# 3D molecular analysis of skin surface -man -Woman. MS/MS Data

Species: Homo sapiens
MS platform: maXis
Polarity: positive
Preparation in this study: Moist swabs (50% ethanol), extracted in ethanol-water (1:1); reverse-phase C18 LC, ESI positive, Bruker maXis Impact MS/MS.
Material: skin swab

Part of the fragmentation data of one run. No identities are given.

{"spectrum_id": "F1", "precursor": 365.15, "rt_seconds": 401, "peakList": [[109.57,0.082],[123.11,0.087],[125.24,0.082],[158.96,0.072],[184.22,0.104],[191.86,0.098],[222.26,0.098],[226.28,0.059],[226.96,0.072],[250.83,0.091],[291.20,0.080],[304.12,0.069],[331.60,0.072],[361.64,0.095],[363.17,0.046],[363.26,0.059],[365.13,1.000],[365.20,0.117]]}

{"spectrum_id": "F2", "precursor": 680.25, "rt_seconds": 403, "peakList": [[164.68,0.415],[226.96,0.366],[268.97,0.276],[313.17,0.350],[337.11,0.301],[365.13,1.000],[366.14,0.260],[398.11,0.350],[428.85,0.260],[470.76,0.366],[493.76,0.268],[539.77,0.260],[559.06,0.276],[607.80,0.398],[615.19,0.252],[631.10,0.276],[633.41,0.447],[678.52,0.317]]}

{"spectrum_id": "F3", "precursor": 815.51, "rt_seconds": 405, "peakList": [[249.14,0.187],[268.45,0.220],[326.88,0.187],[365.12,0.165],[373.17,0.214],[422.37,0.165],[424.14,0.176],[452.74,0.165],[465.14,0.176],[472.80,0.203],[611.93,0.165],[722.19,0.187],[725.35,0.187],[728.57,0.154],[780.30,0.247],[800.67,0.176],[813.61,0.159],[815.51,1.000]]}

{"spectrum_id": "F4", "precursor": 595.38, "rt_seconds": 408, "peakList": [[111.53,0.220],[226.94,0.127],[243.12,0.480],[248.96,0.104],[287.14,0.214],[355.13,0.266],[362.93,0.191],[438.40,0.260],[440.95,0.168],[444.83,0.237],[510.26,0.231],[520.82,0.121],[524.26,0.116],[536.01,0.145],[573.34,0.133],[575.42,0.168],[595.38,1.000],[595.47,0.139]]}

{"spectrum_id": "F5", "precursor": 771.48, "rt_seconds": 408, "peakList": [[106.82,0.307],[143.83,0.404],[175.98,0.333],[189.78,0.404],[266.86,0.316],[271.15,0.368],[287.15,0.360],[311.00,0.316],[368.27,0.333],[378.82,0.281],[405.78,0.272],[430.90,0.351],[431.18,0.351],[638.81,0.386],[678.76,0.290],[769.37,0.351],[771.49,1.000],[771.60,0.368]]}

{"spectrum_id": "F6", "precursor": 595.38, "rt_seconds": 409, "peakList": [[111.04,0.087],[155.07,0.089],[229.09,0.089],[232.09,0.101],[236.17,0.084],[243.94,0.082],[250.18,0.103],[288.15,0.084],[387.13,0.103],[394.88,0.105],[429.86,0.089],[433.68,0.089],[458.84,0.110],[477.16,0.091],[479.81,0.129],[509.27,0.094],[595.38,1.000],[595.45,0.096]]}

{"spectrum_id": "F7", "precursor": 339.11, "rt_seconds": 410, "peakList": [[152.18,0.065],[174.82,0.130],[198.60,0.270],[231.33,0.100],[233.34,0.148],[236.28,0.100],[240.23,0.126],[274.98,0.074],[307.24,0.026],[337.10,1.000],[337.31,0.117],[337.35,0.043]]}

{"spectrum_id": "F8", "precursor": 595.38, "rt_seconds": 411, "peakList": [[126.07,0.163],[199.09,0.159],[212.91,0.211],[214.10,0.131],[226.83,0.163],[235.01,0.219],[243.12,0.179],[271.15,0.147],[287.15,0.139],[299.19,0.135],[331.17,0.163],[347.94,0.179],[364.24,0.167],[367.15,0.179],[485.19,0.147],[509.27,0.175],[527.86,0.163],[595.38,1.000]]}

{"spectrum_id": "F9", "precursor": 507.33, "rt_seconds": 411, "peakList": [[146.90,0.084],[147.11,0.019],[209.14,0.136],[211.05,0.143],[301.63,0.091],[337.87,0.127],[415.19,0.127],[421.21,0.175],[458.66,0.019],[481.96,0.130],[494.97,0.078],[507.33,1.000],[507.38,0.172]]}

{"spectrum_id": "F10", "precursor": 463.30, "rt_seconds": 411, "peakList": [[75.64,0.063],[140.85,0.112],[167.26,0.109],[178.36,0.101],[199.09,0.089],[205.85,0.069],[215.22,0.172],[227.33,0.072],[294.94,0.086],[295.18,0.078],[377.19,0.149],[385.04,0.078],[454.79,0.049],[459.95,0.078],[461.36,0.103],[462.93,0.060],[463.30,1.000]]}

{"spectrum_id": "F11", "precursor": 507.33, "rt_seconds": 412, "peakList": [[135.05,0.040],[197.92,0.049],[240.96,0.039],[243.13,0.038],[248.52,0.051],[254.07,0.067],[288.93,0.047],[293.14,0.060],[358.31,0.043],[385.29,0.063],[442.87,0.044],[446.73,0.051],[446.80,0.039],[457.57,0.047],[459.10,0.046],[475.26,0.044],[507.33,1.000],[507.58,0.047]]}

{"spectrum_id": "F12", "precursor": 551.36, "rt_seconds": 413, "peakList": [[101.82,0.220],[201.06,0.172],[201.10,0.146],[234.93,0.092],[265.10,0.073],[271.14,0.117],[295.95,0.176],[298.34,0.106],[331.16,0.183],[349.16,0.110],[400.82,0.103],[400.98,0.139],[401.84,0.117],[412.96,0.132],[414.85,0.117],[441.29,0.128],[551.36,1.000],[551.63,0.128]]}

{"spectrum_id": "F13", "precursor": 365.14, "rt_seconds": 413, "peakList": [[104.35,0.103],[107.09,0.069],[133.98,0.082],[158.96,0.075],[171.42,0.099],[189.00,0.105],[195.73,0.088],[223.40,0.114],[226.95,0.069],[247.45,0.090],[267.04,0.069],[297.96,0.092],[320.93,0.067],[346.38,0.088],[364.86,0.077],[365.14,1.000],[365.21,0.108],[365.24,0.084]]}

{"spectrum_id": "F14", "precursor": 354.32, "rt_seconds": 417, "peakList": [[135.05,0.450],[149.10,0.514],[161.60,0.054],[222.55,0.351],[227.12,0.162],[288.93,0.667],[292.65,0.459],[293.21,0.144],[313.30,0.324],[321.99,0.333],[331.30,0.622],[332.30,0.333],[338.34,0.108],[354.27,0.378],[354.33,1.000]]}

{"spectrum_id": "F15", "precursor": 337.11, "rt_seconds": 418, "peakList": [[93.87,0.060],[97.10,0.068],[126.96,0.068],[146.09,0.105],[157.47,0.082],[160.03,0.090],[174.18,0.103],[191.64,0.061],[225.11,0.065],[269.17,0.069],[273.55,0.076],[279.22,0.061],[332.22,0.065],[335.18,0.113],[335.21,0.074],[336.89,0.106],[337.10,1.000],[337.15,0.079]]}

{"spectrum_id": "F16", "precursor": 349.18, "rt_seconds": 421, "peakList": [[151.10,0.352],[235.17,0.272],[237.15,0.368],[237.71,0.304],[239.10,0.240],[269.38,0.488],[347.23,0.264],[347.61,0.240],[349.17,1.000]]}

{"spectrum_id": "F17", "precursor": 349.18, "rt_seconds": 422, "peakList": [[101.75,0.088],[149.13,0.093],[193.08,0.122],[198.66,0.090],[203.99,0.107],[205.39,0.093],[215.10,0.110],[223.10,0.098],[255.10,0.127],[261.10,0.093],[267.16,0.110],[294.15,0.090],[306.25,0.115],[307.27,0.105],[309.82,0.120],[325.23,0.120],[331.27,0.098],[349.18,1.000]]}

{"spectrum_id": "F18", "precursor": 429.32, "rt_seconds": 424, "peakList": [[178.19,0.084],[223.99,0.064],[226.95,0.137],[260.95,0.078],[262.19,0.075],[270.13,0.081],[272.22,0.057],[278.89,0.056],[283.23,0.072],[285.01,0.051],[312.31,0.081],[346.12,0.056],[367.78,0.089],[393.38,0.053],[427.30,0.072],[429.24,0.065],[429.32,1.000],[429.38,0.070]]}

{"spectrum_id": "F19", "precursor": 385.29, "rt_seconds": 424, "peakList": [[112.99,0.042],[135.05,0.145],[151.10,0.138],[168.54,0.021],[218.02,0.145],[262.81,0.138],[340.84,0.159],[341.77,0.021],[356.52,0.166],[367.35,0.141],[380.90,0.138],[383.23,0.166],[383.30,0.092],[385.17,0.127],[385.29,1.000],[385.63,0.049]]}

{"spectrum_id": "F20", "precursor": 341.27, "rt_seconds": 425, "peakList": [[88.34,0.154],[97.08,0.107],[163.07,0.366],[185.05,0.067],[199.17,0.087],[254.95,0.171],[257.71,0.057],[301.13,0.158],[306.16,0.221],[326.17,0.101],[339.20,0.164],[339.35,0.134],[341.27,1.000],[341.57,0.107]]}

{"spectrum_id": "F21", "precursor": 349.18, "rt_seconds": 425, "peakList": [[211.19,0.179],[215.10,0.241],[225.86,0.160],[237.11,0.184],[261.63,0.170],[265.17,0.193],[280.90,0.217],[288.92,0.179],[309.20,0.189],[310.20,0.179],[327.01,0.127],[349.18,1.000]]}

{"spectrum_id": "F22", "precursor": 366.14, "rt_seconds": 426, "peakList": [[92.82,0.537],[169.60,0.522],[187.93,0.567],[189.44,0.493],[215.79,0.507],[224.78,0.567],[228.97,0.627],[230.89,0.552],[265.63,0.493],[268.64,0.448],[300.89,0.493],[304.09,0.507],[319.29,0.522],[347.31,0.731],[363.21,0.299],[365.84,0.239],[366.14,1.000]]}

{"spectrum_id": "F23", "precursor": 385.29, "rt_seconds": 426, "peakList": [[82.24,0.261],[158.97,0.199],[191.07,0.256],[251.02,0.244],[255.13,0.278],[259.44,0.278],[273.16,0.199],[276.01,0.210],[319.22,0.312],[320.32,0.318],[345.22,0.210],[351.18,0.273],[352.13,0.210],[383.23,0.222],[385.17,0.318],[385.21,0.250],[385.29,1.000],[385.35,0.210]]}

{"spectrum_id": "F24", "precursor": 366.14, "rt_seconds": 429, "peakList": [[134.09,0.182],[163.30,0.200],[167.36,0.253],[183.11,0.241],[183.70,0.288],[185.49,0.206],[206.37,0.276],[231.19,0.153],[243.09,0.212],[307.03,0.218],[312.92,0.182],[323.09,0.153],[327.22,0.212],[337.51,0.306],[345.56,0.188],[346.52,0.241],[364.21,0.253],[366.14,1.000]]}

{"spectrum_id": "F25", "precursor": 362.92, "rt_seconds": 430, "peakList": [[104.26,0.693],[168.46,0.467],[199.37,0.280],[203.43,0.227],[204.01,0.240],[226.96,1.000],[235.67,0.187],[249.19,0.653],[250.18,0.373],[268.30,0.347],[283.39,0.720],[338.18,0.480],[360.35,0.387],[361.23,0.573],[363.17,0.453],[363.22,0.560],[363.25,0.413]]}

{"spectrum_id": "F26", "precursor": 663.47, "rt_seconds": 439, "peakList": [[97.41,0.348],[133.00,0.478],[218.92,0.383],[295.97,0.348],[323.14,0.374],[353.90,0.287],[366.14,0.330],[425.21,0.322],[476.28,0.287],[533.02,0.304],[592.88,0.313],[619.94,0.409],[654.42,0.435],[660.79,0.365],[660.98,0.313],[661.24,0.287],[661.45,0.313],[663.45,1.000]]}

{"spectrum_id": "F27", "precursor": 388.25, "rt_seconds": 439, "peakList": [[113.07,0.326],[121.10,0.313],[134.99,0.320],[176.10,0.265],[247.60,0.204],[272.03,0.326],[287.14,0.279],[293.08,0.224],[302.20,0.245],[302.84,0.197],[329.24,0.259],[349.16,0.238],[351.39,0.245],[359.17,0.218],[385.29,0.190],[386.31,0.313],[388.25,1.000],[388.30,0.286]]}

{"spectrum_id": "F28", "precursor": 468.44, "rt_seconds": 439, "peakList": [[109.06,0.275],[147.30,0.235],[289.95,0.148],[303.83,0.282],[324.06,0.040],[331.37,0.282],[335.84,0.060],[355.79,0.087],[368.33,0.114],[369.35,0.255],[468.44,1.000],[468.54,0.094]]}

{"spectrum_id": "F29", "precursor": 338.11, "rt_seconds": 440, "peakList": [[90.04,0.746],[135.00,0.270],[152.02,0.778],[180.14,0.651],[210.36,0.793],[223.80,0.555],[263.95,0.095],[286.76,0.619],[296.19,0.492],[318.92,0.444],[320.32,0.476],[338.11,0.508],[338.34,1.000]]}

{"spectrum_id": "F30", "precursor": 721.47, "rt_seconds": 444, "peakList": [[226.96,0.282],[306.82,0.345],[362.83,0.317],[365.12,0.317],[397.00,0.246],[426.90,0.225],[431.86,0.260],[469.87,0.275],[536.85,0.268],[566.80,0.232],[574.97,0.211],[619.80,0.317],[626.86,0.246],[680.38,0.366],[704.74,0.260],[710.09,0.430],[718.94,0.268],[721.48,1.000]]}

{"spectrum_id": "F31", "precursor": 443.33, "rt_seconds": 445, "peakList": [[108.11,0.155],[110.04,0.131],[128.81,0.239],[180.09,0.151],[206.14,0.155],[239.14,0.211],[264.93,0.143],[294.96,0.179],[307.15,0.211],[308.90,0.143],[337.21,0.183],[374.31,0.171],[403.14,0.155],[413.77,0.167],[441.29,0.139],[443.21,0.143],[443.33,1.000],[443.44,0.147]]}

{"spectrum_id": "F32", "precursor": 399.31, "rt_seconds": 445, "peakList": [[189.94,0.180],[235.13,0.193],[289.14,0.202],[340.38,0.185],[370.91,0.137],[399.19,0.193],[399.31,1.000],[399.61,0.082]]}

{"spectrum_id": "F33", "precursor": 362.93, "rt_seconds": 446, "peakList": [[92.96,0.072],[100.84,0.253],[136.98,0.361],[141.04,0.398],[226.66,0.398],[226.94,0.361],[234.44,0.735],[263.12,0.361],[270.45,0.422],[361.20,0.542],[362.74,0.506],[362.92,0.361],[363.15,0.361],[363.23,1.000]]}

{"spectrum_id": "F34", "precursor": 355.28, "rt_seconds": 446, "peakList": [[78.41,0.051],[124.94,0.064],[167.17,0.064],[206.83,0.049],[212.85,0.051],[245.22,0.061],[264.16,0.051],[264.95,0.053],[296.41,0.065],[306.67,0.065],[313.30,0.085],[323.38,0.055],[331.30,0.169],[334.77,0.067],[355.04,0.070],[355.12,0.054],[355.23,0.079],[355.28,1.000]]}

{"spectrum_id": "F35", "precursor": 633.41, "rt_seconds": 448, "peakList": [[110.09,0.291],[158.96,0.345],[167.09,0.236],[220.39,0.255],[226.95,0.373],[228.89,0.436],[284.79,0.055],[294.93,0.282],[294.95,0.336],[362.92,0.400],[365.13,0.173],[430.92,0.245],[498.89,0.264],[633.41,1.000]]}

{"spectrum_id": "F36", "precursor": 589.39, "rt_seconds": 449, "peakList": [[184.89,0.265],[226.95,0.194],[235.13,0.255],[306.24,0.184],[317.15,0.168],[338.12,0.245],[437.24,0.224],[440.92,0.173],[448.93,0.168],[450.82,0.168],[511.81,0.163],[535.17,0.194],[554.87,0.224],[555.32,0.189],[584.87,0.275],[586.45,0.224],[587.16,0.245],[589.39,1.000]]}

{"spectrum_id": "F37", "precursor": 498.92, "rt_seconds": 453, "peakList": [[101.19,0.231],[103.64,0.355],[224.94,0.281],[226.95,0.364],[252.91,0.264],[263.12,0.298],[287.12,0.273],[294.93,0.322],[362.93,1.000],[371.16,0.306],[391.94,0.347],[425.04,0.471],[430.92,0.306],[431.95,0.380],[433.26,0.240],[456.84,0.248],[497.37,0.306],[499.27,0.248]]}

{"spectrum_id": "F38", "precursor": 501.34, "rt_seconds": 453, "peakList": [[104.19,0.166],[157.20,0.188],[217.12,0.184],[226.96,0.345],[267.98,0.148],[281.13,0.152],[345.35,0.242],[362.93,0.157],[394.20,0.179],[420.21,0.161],[430.47,0.144],[432.91,0.157],[455.30,0.148],[461.24,0.144],[476.10,0.144],[499.74,0.220],[501.07,0.233],[501.34,1.000]]}

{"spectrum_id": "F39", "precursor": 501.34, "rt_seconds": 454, "peakList": [[158.97,0.207],[226.95,0.620],[227.91,0.257],[227.95,0.156],[277.97,0.173],[294.94,0.179],[320.87,0.184],[330.91,0.251],[362.93,0.240],[363.93,0.207],[365.13,0.201],[374.98,0.173],[391.13,0.190],[414.90,0.173],[430.90,0.229],[496.31,0.224],[499.27,0.140],[501.34,1.000]]}

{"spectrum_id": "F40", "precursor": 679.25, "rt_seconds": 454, "peakList": [[122.83,0.276],[214.18,0.239],[218.26,0.269],[226.80,0.239],[226.94,0.231],[227.20,0.336],[273.90,0.403],[320.87,0.224],[337.11,0.485],[365.14,1.000],[365.69,0.276],[366.13,0.381],[368.57,0.291],[382.88,0.343],[386.32,0.254],[540.90,0.224],[630.81,0.254],[676.53,0.261]]}

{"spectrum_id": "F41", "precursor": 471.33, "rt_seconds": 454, "peakList": [[94.67,0.293],[104.95,0.302],[258.74,0.396],[261.12,0.276],[264.93,0.319],[332.91,0.328],[468.30,0.500],[469.35,0.293],[469.80,0.293],[471.18,0.328],[471.32,1.000]]}

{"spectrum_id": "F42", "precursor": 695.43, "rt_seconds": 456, "peakList": [[226.95,0.303],[271.89,0.317],[311.30,0.303],[312.32,0.275],[355.19,0.324],[364.19,0.620],[365.14,1.000],[366.14,0.521],[367.14,0.528],[380.17,0.275],[415.21,0.296],[451.82,0.345],[556.87,0.268],[664.97,0.303],[692.03,0.268],[693.44,0.282],[695.40,0.296],[695.49,0.366]]}

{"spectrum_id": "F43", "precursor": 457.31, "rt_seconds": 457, "peakList": [[222.04,0.348],[269.07,0.151],[327.15,0.159],[367.83,0.295],[437.36,0.326],[448.92,0.303],[455.22,0.174],[455.25,0.144],[457.26,0.326],[457.31,1.000]]}

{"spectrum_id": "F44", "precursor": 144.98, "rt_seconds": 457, "peakList": [[86.65,0.282],[98.95,0.114],[103.95,0.463],[105.96,0.262],[112.66,0.121],[115.47,0.101],[118.46,0.040],[121.97,1.000],[123.96,0.289],[124.79,0.081],[131.96,0.705],[133.95,0.269],[144.98,0.282]]}

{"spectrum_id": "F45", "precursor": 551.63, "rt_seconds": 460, "peakList": [[81.55,0.554],[87.26,0.511],[137.06,0.326],[174.93,0.370],[193.20,0.565],[216.92,0.565],[226.96,0.489],[242.92,0.554],[298.36,0.402],[337.11,0.293],[362.95,0.424],[402.84,0.446],[444.34,0.337],[502.92,0.272],[528.41,0.446],[541.02,0.272],[549.47,0.261],[551.64,1.000]]}

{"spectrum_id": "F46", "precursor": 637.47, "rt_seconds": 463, "peakList": [[135.00,0.574],[158.97,0.446],[176.80,0.436],[200.86,0.436],[226.95,1.000],[243.93,0.455],[268.26,0.446],[294.93,0.475],[378.44,0.436],[450.85,0.475],[498.91,0.485],[499.19,0.485],[543.77,0.386],[567.90,0.505],[634.85,0.406],[637.39,0.604],[637.44,0.802],[637.47,0.832]]}

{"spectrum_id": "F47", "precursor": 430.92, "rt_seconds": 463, "peakList": [[90.97,0.419],[103.79,0.299],[158.97,0.308],[173.13,0.282],[214.39,0.470],[226.80,0.222],[226.95,1.000],[228.18,0.179],[296.86,0.273],[296.89,0.145],[301.03,0.171],[349.20,0.273],[365.13,0.256],[409.22,0.214],[411.35,0.367],[428.27,0.179],[428.36,0.239],[429.21,0.308]]}

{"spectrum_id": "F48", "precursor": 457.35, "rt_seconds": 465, "peakList": [[87.24,0.151],[212.33,0.160],[213.12,0.128],[216.14,0.164],[240.63,0.247],[275.89,0.151],[296.17,0.169],[346.06,0.173],[408.83,0.132],[420.31,0.160],[420.41,0.132],[431.03,0.173],[454.32,0.242],[455.31,0.169],[455.34,0.187],[457.00,0.142],[457.20,0.128],[457.35,1.000]]}

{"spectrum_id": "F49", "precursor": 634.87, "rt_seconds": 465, "peakList": [[139.62,0.584],[201.71,0.610],[208.13,0.624],[211.08,0.610],[226.95,0.792],[265.14,0.701],[270.91,0.559],[337.10,0.520],[342.85,0.506],[362.93,0.922],[378.52,0.520],[430.91,1.000],[489.05,0.649],[566.87,0.610],[632.34,0.520],[632.39,0.532],[634.89,0.532],[634.97,1.000]]}

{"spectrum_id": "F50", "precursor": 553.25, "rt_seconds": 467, "peakList": [[92.86,0.127],[109.85,0.181],[213.01,0.167],[226.96,0.201],[236.42,0.196],[296.33,0.162],[298.35,0.240],[371.89,0.225],[424.91,0.201],[432.67,0.137],[471.87,0.137],[533.27,0.225],[548.38,0.137],[550.62,0.221],[551.39,0.167],[551.63,0.289],[553.18,0.172],[553.26,1.000]]}

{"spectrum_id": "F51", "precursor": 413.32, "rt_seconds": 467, "peakList": [[122.36,0.122],[131.90,0.088],[132.70,0.115],[177.22,0.128],[214.71,0.257],[335.98,0.270],[375.27,0.142],[411.32,0.230],[413.28,0.561],[413.32,1.000]]}

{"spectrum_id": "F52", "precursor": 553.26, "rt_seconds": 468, "peakList": [[226.95,0.166],[290.44,0.091],[296.42,0.189],[298.35,0.411],[348.89,0.206],[355.62,0.149],[416.85,0.080],[416.96,0.120],[438.76,0.120],[486.92,0.229],[527.03,0.149],[550.63,1.000],[550.68,0.229],[551.46,0.120],[551.63,0.754],[553.05,0.223],[553.26,0.932],[553.48,0.194]]}

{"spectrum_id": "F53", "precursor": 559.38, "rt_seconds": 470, "peakList": [[122.47,0.043],[208.93,0.277],[302.45,0.199],[355.00,0.298],[396.34,0.149],[444.95,0.206],[559.38,1.000]]}

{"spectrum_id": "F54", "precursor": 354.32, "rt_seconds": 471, "peakList": [[114.07,0.209],[136.38,0.400],[141.10,0.146],[144.18,0.300],[164.56,0.255],[203.02,0.327],[265.98,0.064],[288.93,0.100],[291.73,0.436],[295.28,0.718],[313.29,1.000],[314.28,0.182],[330.29,0.309],[331.31,0.973],[332.32,0.409],[333.30,0.400],[354.28,0.309],[354.32,0.418]]}

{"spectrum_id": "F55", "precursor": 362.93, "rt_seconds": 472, "peakList": [[109.96,0.529],[137.06,0.086],[140.67,0.543],[158.97,1.000],[170.94,0.371],[225.11,0.486],[226.94,0.786],[232.85,0.386],[251.96,0.428],[256.59,0.943],[272.91,0.200],[288.42,0.628],[317.53,0.514],[321.30,0.371],[345.05,0.514],[356.21,0.343],[361.17,0.500],[363.24,0.628]]}

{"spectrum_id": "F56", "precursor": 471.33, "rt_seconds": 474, "peakList": [[100.83,0.104],[191.18,0.107],[236.15,0.130],[263.14,0.117],[336.93,0.110],[337.11,0.107],[346.91,0.115],[360.58,0.097],[400.96,0.154],[402.82,0.097],[404.82,0.120],[438.28,0.287],[469.28,0.128],[469.36,0.167],[471.15,0.110],[471.24,0.149],[471.33,1.000],[471.40,0.112]]}

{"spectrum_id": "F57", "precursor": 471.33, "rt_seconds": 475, "peakList": [[132.90,0.163],[157.03,0.115],[187.56,0.126],[200.95,0.119],[226.95,0.104],[257.47,0.148],[264.92,0.115],[336.92,0.156],[357.31,0.122],[360.32,0.119],[385.49,0.115],[403.11,0.130],[429.38,0.119],[431.06,0.163],[446.50,0.156],[451.83,0.170],[471.25,0.230],[471.33,1.000]]}

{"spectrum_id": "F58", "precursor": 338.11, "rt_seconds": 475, "peakList": [[99.69,0.442],[142.36,0.358],[235.16,0.642],[265.70,0.389],[295.09,0.421],[308.62,0.305],[315.69,0.326],[321.32,0.305],[334.77,0.305],[336.32,0.368],[338.11,1.000],[338.25,0.274],[338.34,0.347]]}

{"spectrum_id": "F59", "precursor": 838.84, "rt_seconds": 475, "peakList": [[85.17,0.557],[226.95,0.787],[262.18,0.738],[314.25,0.590],[398.90,0.918],[412.86,0.688],[430.92,0.688],[438.19,0.606],[533.86,0.688],[554.29,0.738],[601.78,0.623],[702.87,1.000],[730.44,0.738],[770.88,0.606],[772.85,0.672],[795.97,0.623],[804.89,0.836],[838.57,0.836]]}

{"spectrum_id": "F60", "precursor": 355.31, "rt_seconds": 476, "peakList": [[111.06,0.394],[114.08,0.510],[124.80,0.510],[177.59,0.461],[220.93,0.433],[223.25,0.308],[246.20,0.375],[296.28,0.337],[313.28,0.327],[331.30,1.000],[332.31,0.327],[335.15,0.442],[353.21,0.423],[353.29,0.634],[355.25,0.442],[355.27,0.404],[355.32,0.490],[355.66,0.433]]}

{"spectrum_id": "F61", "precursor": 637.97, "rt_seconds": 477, "peakList": [[213.06,0.162],[220.51,0.252],[226.95,0.171],[250.28,0.212],[283.28,0.176],[307.09,0.153],[362.93,0.162],[364.09,0.162],[365.16,0.153],[476.35,0.203],[498.90,0.198],[506.59,0.153],[618.12,0.194],[634.72,0.194],[634.99,0.194],[635.47,0.189],[635.99,0.167],[637.96,1.000]]}

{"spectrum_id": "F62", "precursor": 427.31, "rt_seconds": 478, "peakList": [[226.95,0.194],[272.25,0.139],[294.93,0.143],[348.58,0.152],[362.91,0.127],[425.23,0.177],[425.29,0.321],[425.33,0.173],[427.24,0.114],[427.31,1.000],[427.35,0.143]]}

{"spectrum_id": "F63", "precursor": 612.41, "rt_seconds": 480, "peakList": [[141.37,0.323],[273.96,0.215],[309.20,0.254],[340.97,0.246],[344.78,0.077],[377.24,0.046],[523.10,0.408],[527.66,0.223],[564.90,0.269],[565.99,0.392],[567.32,0.169],[601.47,0.338],[609.35,0.246],[610.39,0.315],[610.44,0.254],[612.41,1.000]]}

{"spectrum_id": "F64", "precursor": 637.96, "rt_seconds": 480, "peakList": [[123.11,0.746],[226.96,1.000],[248.17,0.678],[283.27,0.695],[301.20,0.728],[304.85,0.678],[311.32,0.864],[362.92,0.678],[415.33,0.610],[499.16,0.576],[505.46,0.881],[550.85,0.695],[573.13,0.661],[612.08,0.966],[634.98,0.593],[635.92,0.983],[636.39,0.610],[637.95,0.576]]}

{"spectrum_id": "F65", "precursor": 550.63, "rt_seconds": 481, "peakList": [[176.75,0.198],[185.89,0.188],[218.08,0.101],[247.13,0.126],[276.77,0.155],[296.32,0.169],[298.34,0.213],[299.35,0.232],[413.26,0.184],[424.49,0.097],[518.32,0.159],[546.51,0.155],[547.12,0.082],[547.35,0.174],[547.44,0.179],[548.82,0.237],[550.46,0.198],[550.63,1.000]]}

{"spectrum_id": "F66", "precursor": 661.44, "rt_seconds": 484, "peakList": [[158.96,0.096],[186.12,0.094],[275.60,0.117],[281.07,0.125],[288.93,0.138],[289.30,0.099],[327.08,0.151],[333.18,0.096],[336.94,0.102],[362.91,0.104],[365.13,0.096],[420.90,0.109],[448.23,0.099],[577.37,0.104],[638.09,0.154],[651.09,0.133],[658.45,0.099],[661.45,1.000]]}

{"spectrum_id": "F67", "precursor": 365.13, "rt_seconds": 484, "peakList": [[142.03,0.088],[152.46,0.075],[158.96,0.098],[174.90,0.112],[226.96,0.105],[243.09,0.102],[244.84,0.105],[261.29,0.092],[263.54,0.020],[329.65,0.176],[337.36,0.088],[360.90,0.047],[362.34,0.122],[363.19,0.142],[363.25,0.108],[365.13,1.000]]}

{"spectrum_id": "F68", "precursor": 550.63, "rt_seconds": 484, "peakList": [[118.50,0.130],[148.37,0.139],[279.15,0.183],[288.09,0.170],[298.34,0.335],[299.35,0.130],[373.07,0.113],[385.13,0.213],[412.31,0.096],[476.34,0.113],[508.47,0.178],[523.10,0.170],[532.91,0.139],[537.01,0.113],[547.21,0.148],[547.33,0.143],[548.33,0.083],[550.62,1.000]]}

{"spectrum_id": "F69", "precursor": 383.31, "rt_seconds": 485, "peakList": [[158.97,0.420],[176.69,0.357],[183.09,0.295],[244.65,0.268],[245.07,0.357],[317.19,0.241],[320.29,0.312],[332.32,0.366],[334.20,0.375],[335.38,0.384],[336.89,0.339],[371.22,0.536],[381.20,0.393],[381.23,0.375],[381.30,0.759],[383.11,0.286],[383.30,1.000],[383.31,0.509]]}

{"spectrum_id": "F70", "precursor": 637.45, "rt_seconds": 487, "peakList": [[121.10,0.144],[167.64,0.141],[226.95,0.217],[244.83,0.151],[280.12,0.175],[283.27,0.172],[311.30,0.186],[321.85,0.137],[365.13,0.137],[389.90,0.151],[430.93,0.244],[498.92,0.172],[634.08,0.186],[634.95,0.137],[634.99,0.165],[635.48,0.206],[635.61,0.182],[637.45,1.000]]}

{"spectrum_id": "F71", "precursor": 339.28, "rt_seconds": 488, "peakList": [[117.36,0.176],[128.11,0.180],[149.77,0.139],[159.04,0.229],[164.41,0.152],[268.97,0.225],[270.97,0.176],[273.87,0.152],[284.10,0.135],[297.99,0.131],[316.95,0.143],[337.11,1.000],[337.30,0.131],[339.12,0.213],[339.27,0.271],[339.28,0.160],[339.30,0.168],[339.35,0.271]]}

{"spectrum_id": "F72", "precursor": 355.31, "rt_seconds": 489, "peakList": [[97.05,0.420],[129.07,0.988],[133.26,0.383],[158.96,0.481],[183.19,0.383],[221.07,0.346],[238.76,0.296],[268.84,0.753],[295.27,0.370],[313.30,0.519],[314.28,0.580],[331.30,1.000],[331.30,0.914],[332.31,0.938],[352.90,0.444],[353.28,0.506],[355.28,0.444],[355.32,0.506]]}

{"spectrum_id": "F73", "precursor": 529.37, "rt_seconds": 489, "peakList": [[133.07,0.162],[133.98,0.162],[226.95,0.210],[270.97,0.129],[365.14,0.184],[371.28,0.147],[430.90,0.129],[488.39,0.162],[491.61,0.114],[510.41,0.132],[515.78,0.132],[526.33,0.188],[526.83,0.217],[527.13,0.151],[527.31,0.125],[527.38,0.118],[529.37,1.000],[529.54,0.129]]}

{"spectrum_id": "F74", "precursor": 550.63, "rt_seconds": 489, "peakList": [[144.93,0.276],[262.72,0.171],[283.21,0.153],[292.17,0.282],[294.95,0.253],[298.35,0.347],[299.22,0.100],[299.35,0.235],[333.36,0.100],[354.21,0.247],[367.14,0.300],[527.24,0.124],[547.35,0.271],[548.39,0.147],[550.33,0.218],[550.47,0.400],[550.63,1.000],[550.97,0.129]]}
